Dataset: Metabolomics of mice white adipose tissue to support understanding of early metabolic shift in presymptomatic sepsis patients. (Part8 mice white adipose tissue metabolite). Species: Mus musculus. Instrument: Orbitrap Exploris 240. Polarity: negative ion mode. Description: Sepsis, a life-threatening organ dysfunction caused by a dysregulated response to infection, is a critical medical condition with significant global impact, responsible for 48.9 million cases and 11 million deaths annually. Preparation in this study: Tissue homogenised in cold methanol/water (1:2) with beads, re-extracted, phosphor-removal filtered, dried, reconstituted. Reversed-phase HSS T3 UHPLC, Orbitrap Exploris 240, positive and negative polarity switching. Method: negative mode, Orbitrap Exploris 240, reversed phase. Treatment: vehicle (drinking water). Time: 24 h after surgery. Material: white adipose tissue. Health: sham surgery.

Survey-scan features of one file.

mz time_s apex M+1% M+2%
686.142 338 2.3e5 26 10
256.955 338 1.4e5 - -
153.900 338 1.2e5 - -
201.124 338 9.7e4 - -
765.917 338 6.0e4 80 -
207.976 338 5.0e4 - -
134.988 339 9.8e4 - -
288.156 339 4.4e4 - -
302.136 340 5.0e4 - -
316.151 340 4.1e4 - -
317.125 340 7.3e4 - -
302.172 340 5.1e4 - -
424.057 340 4.2e4 - -
187.109 341 8.6e4 - -
306.008 341 5.4e4 - -
316.037 341 5.1e4 - -
495.101 341 4.6e4 43 -
528.269 341 3.8e4 - -
473.298 341 3.7e4 - -
189.858 342 1.2e5 - -
210.950 342 5.6e4 - -
272.162 342 4.2e4 - -
360.178 342 4.0e4 - -
242.852 342 3.8e4 - -
141.868 342 5.9e4 - -
275.880 342 5.8e4 - -
267.848 342 4.0e4 - -
197.902 343 1.9e5 - -
221.842 343 1.6e5 - -
163.847 343 1.1e5 - -
209.834 343 9.7e4 - -
133.907 343 8.9e4 - -
223.902 343 7.9e4 - -
123.878 343 6.5e4 - -
122.894 343 4.1e4 - -
185.884 343 3.9e4 - -
240.872 343 3.6e4 - -
815.391 343 3.5e4 - -
148.879 344 8.7e4 - -
129.867 344 7.8e4 - -
255.822 344 7.7e4 - -
257.819 344 7.4e4 - -
346.162 344 7.2e4 - -
195.811 344 6.8e4 - -
530.130 344 6.7e4 - -
187.873 344 6.5e4 - -
231.135 344 5.9e4 - -
293.885 344 5.9e4 - -
230.843 344 4.1e4 - -
199.805 344 3.9e4 - -
170.941 344 3.8e4 - -
219.845 344 2.4e5 - -
161.850 345 1.1e5 - -
371.266 345 1.0e5 - -
238.875 345 8.8e4 - -
199.899 345 7.3e4 - -
153.913 345 5.3e4 - -
352.853 345 4.1e4 - -
189.870 345 4.1e4 - -
134.875 345 3.7e4 - -
511.793 346 8.6e4 - -
248.904 346 7.8e4 - -
465.787 346 6.6e4 - -
213.873 346 5.9e4 - -
656.715 346 5.0e4 - -
361.117 346 4.8e4 - -
165.844 346 4.5e4 - -
155.874 346 2.5e5 - -
279.135 346 1.3e5 - -
98.907 346 4.0e4 - -
421.209 347 7.1e4 - -
329.998 347 6.2e4 - -
102.934 347 6.2e4 - -
358.199 347 4.8e4 - -
212.882 347 4.4e4 - -
330.167 347 3.7e4 - -
308.988 348 2.3e5 - -
308.000 348 1.9e5 - -
317.020 348 1.8e5 - -
344.965 348 1.8e5 - -
490.126 348 1.4e5 - -
343.976 348 1.3e5 - -
259.130 348 1.3e5 - -
88.040 348 1.3e5 - -
272.024 348 7.9e4 - -
288.067 348 7.5e4 - -
345.973 348 7.5e4 - -
318.029 348 7.1e4 - -
378.945 348 6.2e4 - -
304.996 348 5.7e4 - -
309.997 348 5.2e4 - -
385.008 348 4.8e4 - -
286.091 348 4.6e4 - -
377.183 348 1.4e5 - -
380.031 348 8.8e4 - -
370.002 348 7.6e4 - -
589.286 348 4.6e4 61 -
359.973 348 3.7e4 - -
247.112 349 1.7e5 - -
340.836 349 4.0e4 - -
286.177 350 5.5e4 - -
239.903 351 2.2e5 - -
257.913 351 1.0e5 - -
245.114 351 7.3e4 - -
91.912 351 5.9e4 - -
226.900 351 4.4e4 - -
227.104 351 3.8e4 - -
242.887 351 3.7e4 - -
366.016 351 6.1e4 - -
355.987 351 5.6e4 - -
336.018 352 2.6e5 - -
325.990 352 1.5e5 - -
123.902 352 1.2e5 - -
327.986 352 9.1e4 - -
301.050 352 7.8e4 - -
343.199 352 7.6e4 - -
338.015 352 7.6e4 - -
399.273 352 5.4e4 - -
300.042 352 5.0e4 - -
318.149 352 4.2e4 - -
233.097 353 1.9e5 - -
453.786 353 5.6e4 - -
330.052 353 8.2e4 - -
308.864 353 7.3e4 - -
320.023 353 6.9e4 - -
155.897 353 4.3e4 - -
657.809 353 3.6e4 65 -
252.916 354 5.7e4 - -
265.851 354 5.4e4 - -
298.835 354 4.5e4 - -
279.084 355 1.0e5 - -
318.110 355 5.4e4 - -
210.867 355 4.0e4 - -
285.909 355 5.2e4 - -
387.189 355 5.1e4 - -
174.865 355 4.6e4 - -
210.884 356 5.5e4 - -
391.210 357 1.5e5 - -
311.107 357 1.2e5 - -
343.130 357 9.2e4 - -
172.830 357 7.7e4 - -
133.907 357 6.9e4 - -
228.846 357 6.1e4 - -
279.906 357 5.6e4 - -
354.021 357 5.6e4 - -
174.829 357 3.6e4 - -
356.017 357 3.5e4 - -
374.078 357 8.7e4 - -
364.049 357 7.8e4 - -
233.861 357 5.8e4 - -
286.177 357 3.6e4 - -
412.220 358 2.7e5 26 -
128.878 358 2.4e5 - -
172.868 358 2.2e5 - -
164.836 358 2.0e5 - -
241.119 359 6.7e4 - -
707.841 359 4.9e4 66 -
358.198 359 6.3e4 - -
330.204 359 3.8e4 - -
868.413 360 2.3e5 112 -
133.907 360 5.9e4 - -
235.858 360 3.6e4 - -
231.871 361 9.9e4 - -
267.081 361 8.0e4 - -
391.946 361 5.5e4 - -
355.969 361 3.8e4 - -
130.087 361 3.8e4 - -
582.191 362 2.5e5 - -
300.193 362 1.1e5 - -
227.140 362 5.4e4 - -
158.847 362 4.6e4 - -
136.872 362 4.0e4 - -
187.861 363 1.8e5 - -
238.858 363 1.3e5 - -
240.855 363 7.5e4 - -
319.097 363 1.2e5 - -
321.985 363 6.1e4 - -
332.014 363 5.1e4 - -
373.173 363 3.5e4 - -
348.160 364 8.9e4 - -
350.021 364 5.1e4 - -
339.992 364 4.3e4 - -
127.004 365 7.1e4 - -
171.012 366 2.1e5 - -
639.804 366 9.6e4 53 -
302.172 366 5.2e4 - -
527.331 366 4.8e4 - -
318.149 366 4.7e4 - -
374.078 367 1.7e5 - -
292.130 367 1.7e5 - -
364.049 367 1.4e5 - -
357.251 367 1.3e5 - -
212.002 367 1.0e5 - -
354.020 367 8.1e4 37 65
330.204 367 7.3e4 - -
329.081 367 3.8e4 - -
221.093 367 1.6e5 - -
599.316 367 1.5e5 69 -
185.845 367 1.5e5 - -
674.343 367 9.3e4 61 -
852.940 367 5.8e4 - -
288.157 367 5.7e4 - -
366.046 367 4.4e4 - -
776.939 367 3.8e4 - -
156.103 367 3.7e4 - -
406.050 368 1.6e5 - -
396.022 368 1.1e5 - -
712.337 368 1.1e5 76 -
315.117 368 9.1e4 - -
385.992 368 4.7e4 - -
201.124 368 4.4e4 - -
408.178 368 3.6e4 - -
875.421 369 1.2e5 111 -
260.104 369 8.3e4 - -
274.120 369 6.3e4 - -
130.875 369 4.4e4 - -
203.082 369 2.2e5 - -
348.005 369 2.1e5 - -
349.013 369 1.5e5 19 -
300.193 369 9.5e4 - -
337.976 369 6.9e4 - -
338.984 369 6.6e4 - -
417.000 369 5.2e4 - -
394.011 369 4.8e4 - -
271.070 369 4.5e4 - -
350.172 369 3.8e4 - -
500.309 369 3.7e4 - -
552.783 370 1.1e5 51 -
92.920 370 1.1e5 - -
366.215 370 9.9e4 - -
145.051 370 7.9e4 - -
385.257 370 6.7e4 - -
318.167 370 3.9e4 - -
817.396 371 1.1e5 76 -
859.407 371 1.1e5 93 -
548.321 371 4.7e4 - -
370.002 371 1.5e5 - -
359.974 371 6.9e4 - -
117.056 371 6.9e4 - -
346.162 371 5.2e4 - -
335.034 371 4.3e4 - -
334.977 371 4.2e4 - -
361.971 371 4.1e4 - -
380.031 372 1.9e5 - -
364.036 372 1.4e5 - -
354.008 372 1.1e5 - -
330.113 372 4.4e4 - -
243.033 372 3.7e4 - -
405.251 373 1.7e5 - -
371.230 373 8.1e4 - -
485.223 373 6.7e4 - -
129.056 373 5.7e4 - -
272.162 373 4.3e4 - -
392.183 373 2.2e5 21 -
248.887 373 1.3e5 - -
470.226 373 8.0e4 - -
388.173 373 6.8e4 - -
204.897 373 5.5e4 - -
740.412 373 4.3e4 - -
183.848 374 2.2e5 - -
157.872 374 1.6e5 - -
250.884 374 4.4e4 - -
498.341 375 9.8e4 - -
302.172 375 9.2e4 - -
288.157 375 5.1e4 - -
261.128 375 2.4e5 - -
330.167 375 9.7e4 - -
406.050 375 9.5e4 - -
396.022 375 7.2e4 - -
791.959 375 5.6e4 - -
322.141 375 3.7e4 - -
759.890 377 9.7e4 66 -
94.917 377 3.7e4 - -
471.208 377 2.4e5 - -
279.099 377 1.8e5 - -
575.756 377 1.7e5 55 -
393.191 377 1.5e5 40 37
261.088 377 1.4e5 - -
420.210 377 9.2e4 - -
357.214 377 8.4e4 - -
707.343 377 6.3e4 56 -
403.220 377 4.5e4 - -
360.177 377 4.5e4 - -
303.911 378 1.1e5 - -
291.885 378 9.3e4 - -
358.198 378 7.7e4 - -
293.883 378 7.5e4 - -
282.989 378 6.8e4 - -
300.193 379 6.9e4 - -
824.404 379 5.8e4 132 -
302.913 379 3.8e4 - -
511.235 379 2.2e5 20 -
558.236 379 2.0e5 - -
329.081 379 1.7e5 - -
319.052 379 1.3e5 - -
407.194 379 1.2e5 - -
343.148 379 1.1e5 - -
328.073 379 1.0e5 - -
331.081 379 9.5e4 - -
387.056 379 8.1e4 - -
828.949 379 7.2e4 - -
316.152 379 6.9e4 - -
432.037 379 4.2e4 - -
293.151 380 2.1e5 - -
873.980 380 6.7e4 - -
356.144 380 5.3e4 - -
314.209 381 7.2e4 - -
121.029 381 1.5e5 - -
724.880 381 1.0e5 60 -
852.447 381 8.4e4 68 -
290.115 381 6.7e4 - -
505.192 382 7.8e4 - -
575.284 382 7.1e4 - -
427.175 382 5.1e4 - -
454.195 382 5.0e4 - -
607.314 382 4.9e4 - -
398.034 383 6.7e4 - -
317.126 383 4.8e4 - -
327.135 383 1.3e5 - -
364.188 383 7.9e4 - -
401.204 383 6.6e4 - -
415.220 383 4.2e4 - -
331.141 383 4.1e4 - -
739.388 384 7.0e4 - -
102.934 385 5.1e4 - -
261.128 385 1.6e5 - -
401.988 385 1.4e5 - -
330.034 385 1.4e5 - -
375.022 385 1.3e5 - -
377.019 385 1.1e5 - -
304.130 385 9.1e4 - -
403.984 385 8.2e4 - -
417.112 385 7.1e4 - -
389.017 385 5.8e4 - -
300.193 385 4.9e4 - -
836.453 386 8.8e4 90 -
919.979 386 6.6e4 - -
542.332 387 1.2e5 - -
178.051 387 9.3e4 - -
689.411 387 7.8e4 - -
420.013 387 6.0e4 - -
405.214 387 5.0e4 - -
361.138 387 4.7e4 - -
438.073 387 2.2e5 - -
232.119 387 1.6e5 - -
428.044 387 1.5e5 - -
407.144 387 1.2e5 - -
393.076 387 8.6e4 - -
383.047 387 8.1e4 - -
146.082 387 5.9e4 - -
213.964 388 1.9e5 - -
314.209 388 1.3e5 - -
330.204 388 9.2e4 - -
419.241 388 8.2e4 - -
332.125 388 5.9e4 - -
428.201 388 5.0e4 - -
172.098 388 4.0e4 - -
388.094 389 1.9e5 - -
378.065 389 1.2e5 - -
280.004 389 3.6e4 - -
357.214 389 8.9e4 - -
428.288 389 8.3e4 - -
332.165 389 6.3e4 - -
269.975 389 5.3e4 - -
406.050 390 2.3e5 - -
398.019 390 6.4e4 - -
396.022 391 1.5e5 - -
375.121 391 9.7e4 - -
271.166 391 7.8e4 - -
371.267 391 5.6e4 - -
388.005 391 1.7e5 - -
499.239 391 1.7e5 24 -
377.133 391 1.5e5 - -
363.065 391 1.3e5 - -
389.013 391 1.1e5 - -
353.036 391 1.0e5 - -
378.203 391 8.7e4 - -
365.065 391 8.4e4 - -
421.223 391 7.5e4 - -
257.049 391 6.1e4 - -
614.315 391 5.9e4 - -
318.110 391 5.6e4 - -
478.182 391 3.5e4 - -
485.310 392 1.8e5 - -
385.246 392 1.8e5 27 -
440.035 392 9.6e4 - -
331.128 392 8.5e4 - -
390.171 392 6.9e4 - -
362.057 392 6.0e4 - -
508.996 392 3.8e4 - -
406.198 393 2.1e5 - -
358.198 393 1.2e5 - -
655.416 393 9.9e4 - -
343.199 393 1.2e5 - -
457.192 393 4.3e4 - -
145.051 393 4.1e4 - -
373.188 394 1.5e5 - -
829.443 394 5.3e4 - -
330.204 395 2.4e5 - -
444.197 395 1.4e5 - -
